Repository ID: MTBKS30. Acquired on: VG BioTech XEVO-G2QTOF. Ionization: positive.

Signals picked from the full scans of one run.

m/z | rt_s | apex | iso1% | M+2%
169.086 | 277 | 6.0e2 | - | -
263.144 | 277 | 2.0e2 | - | -
131.086 | 292 | 4.0e1 | - | -
169.082 | 314 | 2.0e2 | - | -
169.084 | 324 | 8.0e2 | - | -
169.088 | 329 | 2.9e2 | - | -
567.229 | 348 | 6.8e2 | - | -
169.085 | 352 | 7.0e2 | - | -
169.085 | 403 | 1.3e2 | - | -
283.168 | 413 | 8.8e2 | - | -
141.932 | 767 | 7.5e1 | - | -
98.959 | 767 | 7.5e1 | - | -
143.958 | 768 | 6.5e2 | - | -
